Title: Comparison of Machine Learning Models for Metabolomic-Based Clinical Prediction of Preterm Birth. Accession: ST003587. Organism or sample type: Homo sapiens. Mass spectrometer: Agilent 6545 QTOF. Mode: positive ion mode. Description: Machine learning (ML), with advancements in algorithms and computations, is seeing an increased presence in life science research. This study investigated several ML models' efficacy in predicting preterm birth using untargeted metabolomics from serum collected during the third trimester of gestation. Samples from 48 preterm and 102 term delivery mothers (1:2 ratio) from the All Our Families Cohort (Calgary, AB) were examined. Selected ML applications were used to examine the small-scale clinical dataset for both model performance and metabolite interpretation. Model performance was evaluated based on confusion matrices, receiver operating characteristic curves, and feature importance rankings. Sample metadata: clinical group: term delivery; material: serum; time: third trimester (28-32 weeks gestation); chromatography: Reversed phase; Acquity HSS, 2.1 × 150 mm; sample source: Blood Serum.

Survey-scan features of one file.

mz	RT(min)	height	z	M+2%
224.127	2.81	1.7e3	-	-
334.172	2.83	2.3e3	1	-
164.068	2.83	1.6e3	-	-
185.041	2.83	1.4e3	-	-
184.040	2.83	1.8e3	-	-
299.159	2.83	1.2e3	-	-
321.141	2.84	2.4e3	1	-
216.123	2.84	1.9e3	-	-
147.053	2.84	3.7e3	1	-
240.084	2.84	8.7e2	-	-
218.174	2.85	1.2e3	-	-
307.161	2.85	9.9e2	-	-
320.157	2.86	2.8e3	-	-
182.078	2.86	1.4e3	-	-
208.092	2.86	1.3e3	-	-
224.089	2.86	9.7e2	-	-
130.065	2.88	1.3e3	-	-
152.107	2.88	8.8e2	-	-
132.003	2.88	5.9e3	-	-
171.062	2.88	3.9e3	-	-
197.078	2.88	3.6e3	-	-
215.088	2.88	3.1e3	1	-
201.073	2.88	2.7e3	-	-
167.067	2.89	3.7e3	-	-
123.091	2.89	1.6e3	-	-
319.138	2.89	7.8e2	-	-
133.099	2.89	7.8e2	-	-
212.127	2.89	1.3e3	-	-
125.986	2.90	5.0e3	-	-
228.084	2.90	1.3e3	-	-
200.071	2.90	8.6e2	-	-
342.154	2.90	7.9e2	-	-
302.146	2.90	1.5e3	-	-
289.124	2.90	1.1e3	-	-
104.008	2.90	1.0e3	-	-
255.083	2.91	1.9e3	-	-
222.079	2.92	5.9e3	-	-
259.074	2.92	1.9e3	-	-
133.031	2.92	8.4e2	-	-
184.169	2.93	1.2e3	-	-
212.148	2.95	1.3e3	-	-
219.053	2.95	1.4e3	-	-
233.076	2.96	1.6e3	-	-
117.540	2.96	1.0e3	-	-
220.116	2.96	1.7e3	-	-
156.102	2.96	9.6e2	-	-
239.138	2.97	4.3e3	1	-
181.047	2.97	2.2e3	-	-
138.053	2.97	2.1e3	-	-
264.612	2.97	9.0e2	-	-
379.710	2.98	4.2e3	2	-
116.071	2.98	1.7e3	-	-
242.099	2.99	2.5e3	-	-
273.093	2.99	1.4e3	-	-
228.120	2.99	1.2e3	-	-
231.083	3.01	4.7e3	1	-
147.030	3.01	2.0e3	-	-
195.063	3.01	1.2e3	-	-
121.520	3.01	1.2e3	-	-
249.063	3.01	8.4e2	-	-
249.159	3.01	1.8e3	1	-
207.023	3.01	1.5e3	-	-
101.007	3.01	1.1e3	-	-
437.310	3.01	1.1e3	-	-
178.123	3.02	7.6e2	-	-
180.063	3.02	2.5e3	-	-
203.088	3.02	1.5e3	-	-
289.124	3.02	1.2e3	-	-
218.137	3.03	1.4e3	-	-
146.117	3.03	8.3e2	-	-
232.154	3.04	3.7e3	1	-
81.520	3.04	7.6e2	-	-
238.107	3.06	1.7e3	-	-
192.062	3.06	8.3e2	-	-
167.068	3.06	2.2e3	-	-
170.081	3.06	1.5e3	-	-
279.131	3.06	9.8e2	-	-
201.073	3.07	4.5e3	-	-
140.068	3.07	4.4e3	-	-
171.099	3.07	3.5e3	-	-
170.117	3.07	2.2e3	-	-
268.115	3.07	5.1e3	1	-
185.078	3.07	3.4e3	-	-
257.098	3.07	3.3e3	1	-
110.011	3.07	1.1e3	-	-
176.073	3.08	3.9e3	1	-
215.088	3.08	2.0e3	-	-
130.526	3.08	1.3e3	-	-
247.128	3.08	7.6e2	-	-
227.052	3.09	1.0e3	-	-
151.039	3.09	9.8e2	-	-
184.094	3.09	9.6e2	-	-
163.033	3.09	7.9e2	-	-
239.088	3.10	1.3e3	-	-
169.097	3.10	3.5e3	-	-
142.086	3.10	9.7e2	-	-
144.101	3.11	1.2e3	-	-
201.109	3.11	2.3e3	1	-
165.052	3.11	8.7e2	-	-
172.133	3.12	2.0e3	-	-
194.079	3.12	1.6e3	-	-
194.117	3.14	8.0e2	-	-
251.055	3.14	1.3e3	-	-
219.053	3.15	4.1e3	1	-
107.541	3.15	1.3e3	-	-
204.158	3.15	8.4e2	-	-
200.127	3.15	8.3e2	-	-
144.080	3.15	7.6e2	-	-
224.089	3.15	1.6e3	-	-
87.028	3.15	1.5e3	-	-
212.092	3.15	7.9e2	-	-
224.127	3.16	1.5e3	-	-
173.080	3.17	2.2e3	-	-
300.133	3.17	1.5e3	-	-
227.138	3.18	5.6e3	1	-
242.100	3.18	1.5e3	-	-
210.074	3.18	1.0e3	-	-
319.162	3.19	3.7e3	-	-
235.054	3.19	8.6e2	-	-
100.112	3.19	8.1e2	-	-
146.117	3.20	1.8e3	-	-
168.099	3.20	1.4e3	-	-
126.054	3.20	1.0e3	-	-
185.128	3.20	1.8e3	-	-
231.083	3.21	4.0e3	1	-
287.109	3.21	2.6e3	-	-
247.114	3.21	2.0e3	1	27
211.093	3.21	4.9e3	-	-
221.090	3.22	2.6e3	-	-
208.094	3.22	2.3e3	-	-
111.043	3.22	7.6e2	-	-
279.100	3.23	9.2e2	-	-
190.143	3.24	1.2e3	-	-
261.120	3.25	3.4e3	-	-
165.052	3.25	9.6e2	-	-
200.034	3.25	9.1e2	-	-
334.172	3.25	8.4e2	-	-
153.052	3.25	1.6e3	-	-
143.070	3.25	1.6e3	-	-
214.143	3.25	1.1e3	-	-
103.075	3.25	1.1e3	-	-
199.058	3.26	1.4e3	-	-
165.112	3.26	5.6e3	1	-
201.073	3.26	4.8e3	1	10
276.143	3.26	2.2e3	1	-
249.064	3.26	1.8e3	-	-
182.138	3.26	1.3e3	-	-
164.068	3.26	1.1e3	-	-
335.156	3.26	8.9e2	-	-
290.146	3.26	7.6e2	-	-
169.083	3.27	4.5e3	-	-
323.156	3.27	3.0e3	-	-
102.033	3.27	1.6e3	-	-
144.101	3.27	8.9e2	-	-
175.034	3.27	2.6e3	-	-
169.017	3.27	1.7e3	-	-
491.655	3.28	2.6e3	2	-
189.075	3.28	1.7e3	-	-
966.337	3.28	1.5e3	1	-
472.681	3.28	1.3e3	2	-
944.356	3.28	1.2e3	1	-
256.115	3.28	8.2e2	-	-
238.104	3.29	1.4e3	-	-
273.130	3.30	2.3e3	-	-
258.169	3.30	2.5e3	1	-
250.104	3.30	1.5e3	-	-
283.164	3.30	1.5e3	-	-
255.083	3.30	1.2e3	-	-
191.092	3.31	3.6e3	-	-
222.111	3.31	1.1e3	-	-
196.094	3.31	9.5e2	-	-
199.058	3.33	4.0e3	-	-
582.297	3.33	1.8e3	1	-
197.128	3.33	7.8e2	-	-
195.073	3.33	4.5e3	-	-
180.101	3.33	1.1e3	-	-
182.079	3.34	1.7e3	-	-
277.117	3.34	1.2e3	-	-
171.062	3.34	1.0e3	-	-
542.293	3.35	5.2e3	1	-
254.099	3.35	1.6e3	-	-
133.075	3.35	8.4e2	-	-
378.198	3.35	8.2e2	-	-
229.104	3.36	5.0e3	1	-
207.060	3.36	4.7e3	1	-
127.074	3.36	3.3e3	1	-
247.048	3.36	1.8e3	-	-
145.086	3.36	8.6e2	-	-
269.119	3.36	1.4e3	-	-
351.151	3.36	1.2e3	-	-
167.996	3.36	1.0e3	-	-
191.029	3.36	1.0e3	-	-
367.148	3.37	4.3e3	1	-
432.209	3.37	2.6e3	1	-
334.172	3.37	2.0e3	1	-
237.073	3.37	1.2e3	-	-
254.138	3.37	1.1e3	-	-
243.182	3.37	4.9e3	2	-
241.068	3.37	3.1e3	-	-
184.097	3.37	2.7e3	-	-
